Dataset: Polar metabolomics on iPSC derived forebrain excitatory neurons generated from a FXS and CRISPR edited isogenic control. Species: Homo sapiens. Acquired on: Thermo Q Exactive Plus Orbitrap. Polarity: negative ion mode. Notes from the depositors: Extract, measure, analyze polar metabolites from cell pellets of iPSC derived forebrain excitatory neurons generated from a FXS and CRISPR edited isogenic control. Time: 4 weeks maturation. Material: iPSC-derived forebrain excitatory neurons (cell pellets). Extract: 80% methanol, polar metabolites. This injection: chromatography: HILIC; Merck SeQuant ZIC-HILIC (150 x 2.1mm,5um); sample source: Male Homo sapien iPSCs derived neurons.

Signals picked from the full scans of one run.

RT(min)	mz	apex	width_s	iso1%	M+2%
1.88	766.541	7.9e5	11	47	-
1.88	764.525	3.8e5	11	54	-
1.88	750.546	3.7e5	14	52	-
1.88	760.515	3.4e5	7	49	-
1.88	485.283	3.1e6	10	32	6
1.88	311.169	3.0e6	9	18	5
1.88	265.148	2.6e6	7	12	5
1.88	325.184	2.1e6	9	19	4
1.88	473.283	1.1e6	10	33	6
1.88	339.200	8.4e5	10	22	5
1.90	297.153	1.6e6	10	18	-
1.90	748.529	3.4e5	13	55	-
1.90	722.514	3.3e5	13	55	-
1.90	279.161	3.0e5	7	13	-
1.91	283.264	2.6e7	10	20	2
1.93	277.145	8.2e5	8	16	-
1.93	536.506	5.9e5	10	38	8
1.93	321.220	5.6e5	9	17	-
1.95	83.024	2.5e6	6	4	-
1.95	447.135	1.3e6	10	21	-
1.95	255.233	4.2e7	11	18	1
1.95	564.537	3.3e5	9	33	-
1.97	820.573	1.1e6	18	52	15
1.97	792.540	8.3e5	16	52	-
1.97	336.327	5.6e5	9	25	-
1.97	269.131	5.2e5	8	18	-
1.97	297.244	4.9e5	11	-	-
1.97	248.080	4.1e5	10	28	-
1.97	355.168	3.2e5	11	23	-
1.97	299.259	3.1e5	13	21	-
1.97	790.523	2.8e5	9	38	-
1.98	269.212	6.2e5	11	17	-
2.00	227.201	4.7e6	10	15	1
2.00	281.249	7.2e5	27	-	-
2.00	241.217	7.0e5	11	-	-
2.00	818.557	5.7e5	14	55	-
2.00	846.588	3.3e5	16	47	-
2.00	374.245	1.9e6	9	20	4
2.02	236.096	2.7e6	9	10	4
2.02	213.186	4.4e5	10	-	-
2.02	205.159	3.6e5	20	-	-
2.05	293.176	2.9e6	9	19	2
2.05	199.170	1.6e6	10	14	-
2.05	794.556	5.5e5	27	-	-
2.05	253.217	4.4e5	18	21	-
2.05	385.179	3.2e5	9	25	-
2.05	530.326	7.7e5	11	-	-
2.05	271.228	5.0e5	11	-	-
2.07	269.140	9.0e5	9	12	-
2.07	249.149	4.6e5	11	14	-
2.07	528.310	2.1e6	11	29	-
2.07	237.149	4.3e5	10	14	-
2.07	265.108	3.0e5	10	-	-
2.09	526.294	5.8e5	11	-	-
2.09	185.154	3.7e5	10	-	-
2.09	763.562	3.1e5	19	47	-
2.12	253.145	1.4e6	9	16	-
2.12	171.138	8.8e5	10	13	-
2.12	134.046	8.1e5	9	-	-
2.12	161.060	2.9e5	10	-	-
2.12	468.129	1.1e8	10	21	3
2.14	500.279	3.6e6	11	27	-
2.14	937.267	2.4e6	9	43	14
2.14	209.154	8.9e5	9	12	-
2.16	157.122	2.3e6	11	11	-
2.19	106.040	1.6e7	7	-	-
2.19	107.035	7.3e6	43	-	-
2.19	83.024	3.5e6	29	4	-
2.19	145.051	3.1e6	247	-	-
2.19	91.029	2.0e6	46	-	-
2.19	105.045	1.2e6	71	-	-
2.19	136.050	9.6e5	16	-	-
2.19	204.089	6.9e5	26	-	-
2.19	478.294	5.0e5	13	30	-
2.19	87.044	4.4e5	65	-	-
2.19	209.094	3.1e5	10	-	-
2.19	452.279	4.9e5	11	-	-
2.21	221.082	4.6e5	9	10	-
2.26	143.107	7.0e5	10	-	-
2.26	556.326	3.2e5	10	29	-
2.28	106.040	1.4e7	26	-	-
2.28	131.035	1.8e6	78	-	-
2.33	199.115	6.7e5	10	10	-
2.35	242.176	1.2e6	7	15	-
2.38	267.901	9.3e5	7	4	108
2.38	271.895	3.2e5	7	-	-
2.43	398.087	3.2e6	6	15	-
2.47	93.033	5.8e5	149	-	-
2.47	149.060	3.7e5	7	-	-
2.47	171.102	3.4e5	12	-	-
2.47	285.126	2.9e5	6	15	-
2.50	129.055	4.4e6	7	7	-
2.50	213.963	1.4e6	10	8	10
2.50	556.234	4.2e5	4	30	-
2.52	122.897	8.9e5	6	-	-
2.52	283.119	4.6e5	9	14	-
2.55	135.044	7.3e6	23	-	-
2.55	166.053	1.1e6	6	11	-
2.59	116.906	2.5e7	12	1	99
2.59	120.900	8.7e6	13	1	-
2.59	160.896	7.4e6	13	3	103
2.59	164.890	2.6e6	13	3	10
2.59	222.897	6.1e5	14	-	-
2.59	224.894	6.1e5	13	-	-
2.62	136.047	6.9e5	23	-	-
2.67	398.087	3.7e6	46	18	3
2.67	166.053	1.1e6	17	-	-
2.67	180.033	9.0e5	17	8	-
2.67	171.011	4.9e5	14	-	-
2.67	149.000	3.1e5	13	-	-
2.71	132.056	3.3e6	46	-	-
2.76	140.950	4.3e5	16	-	-
2.76	142.948	3.3e5	14	-	-
2.84	134.046	5.1e5	36	-	-
2.86	106.040	1.3e7	22	-	-
2.93	94.979	6.9e5	36	-	-
2.93	233.940	3.5e5	16	2	-
3.00	107.035	7.0e6	16	-	-
3.00	98.948	9.3e5	9	-	-
3.03	100.945	2.9e5	9	-	-
3.05	80.964	4.1e5	39	-	-
3.05	222.099	3.4e5	17	-	-
3.08	83.024	3.2e6	41	-	-
3.08	109.039	2.6e6	41	-	-
3.08	121.051	1.3e6	42	-	-
3.08	82.028	1.2e6	35	-	-
3.08	148.051	1.2e6	36	-	-
3.08	136.051	9.6e5	53	-	-
3.08	150.066	8.1e5	171	9	-
3.08	82.040	8.1e5	36	-	-
3.08	94.003	2.9e5	46	-	-
3.10	76.003	3.0e5	25	-	-
3.17	106.040	1.1e7	7	-	-
3.20	121.028	2.9e6	19	-	-
3.22	136.050	6.9e5	6	-	-
3.25	135.011	3.9e5	14	-	-
3.27	84.942	1.2e7	6	-	-
3.27	82.040	5.1e5	4	-	-
3.29	82.945	1.8e7	7	-	-
3.29	86.939	2.3e6	9	-	-
3.29	353.049	1.4e6	16	21	4
3.32	126.935	5.2e7	13	2	68
3.32	130.929	6.4e6	13	2	-
3.34	82.945	2.3e7	7	1	-
3.34	106.040	1.4e7	10	-	-
3.34	91.029	1.6e6	7	-	-
3.34	121.051	1.3e6	9	-	-
3.34	134.035	1.2e6	12	-	-
3.34	130.040	1.1e6	7	-	-
3.34	105.045	1.0e6	7	-	-
3.34	136.051	9.4e5	17	6	-
3.37	116.927	2.8e5	150	-	-
3.39	84.942	1.2e7	6	-	-
3.39	126.940	3.2e5	6	-	-
3.46	166.053	1.2e6	23	-	-
3.49	134.046	4.1e5	25	-	-
3.49	130.086	3.4e5	29	-	-
3.51	106.040	1.0e7	9	-	-
3.51	109.039	2.5e6	29	-	-
3.53	166.053	1.2e6	6	-	-
3.61	129.055	4.7e5	30	-	-
3.63	106.040	8.9e6	7	-	-
3.63	166.053	1.1e6	6	-	-
3.80	131.035	2.0e6	124	8	-
3.80	130.040	1.4e6	114	-	-
3.80	105.045	1.1e6	114	-	-
3.80	90.008	9.0e5	172	-	-
3.80	123.055	7.8e5	114	-	-
3.80	133.991	4.2e5	16	-	-
3.82	132.056	3.3e6	133	-	-
3.82	83.024	3.1e6	90	3	-
3.82	91.029	1.8e6	52	-	-
3.82	134.035	1.3e6	55	-	-
3.82	148.051	1.2e6	94	-	-
3.82	93.008	5.7e5	96	-	-
3.82	137.035	5.4e5	32	9	-
3.82	80.964	4.0e5	142	-	-
3.82	117.020	3.2e5	13	-	-
3.85	82.040	7.0e5	55	-	-
3.85	168.066	6.6e5	17	-	-
3.87	81.044	7.1e5	140	-	-
3.92	166.053	1.1e6	26	-	-
3.97	134.071	3.0e5	107	-	-
4.21	166.053	1.1e6	7	-	-
4.21	94.979	8.3e5	54	-	-
4.24	92.974	2.6e6	6	-	-
4.24	134.046	3.9e5	69	-	-
4.33	92.974	1.0e7	6	-	-
4.36	91.029	1.6e6	6	-	-
4.38	106.040	1.2e7	30	-	-
4.38	107.035	7.2e6	62	-	-
4.38	121.051	1.4e6	110	-	-
4.38	133.051	1.2e6	121	-	-
4.38	134.035	1.1e6	33	-	-
4.38	136.051	9.3e5	113	6	-
4.38	82.040	5.8e5	79	-	-
4.40	110.975	1.1e6	7	-	-
4.43	92.974	1.5e7	10	2	38
4.55	91.029	1.6e6	43	-	-
4.57	114.055	1.6e6	27	-	-
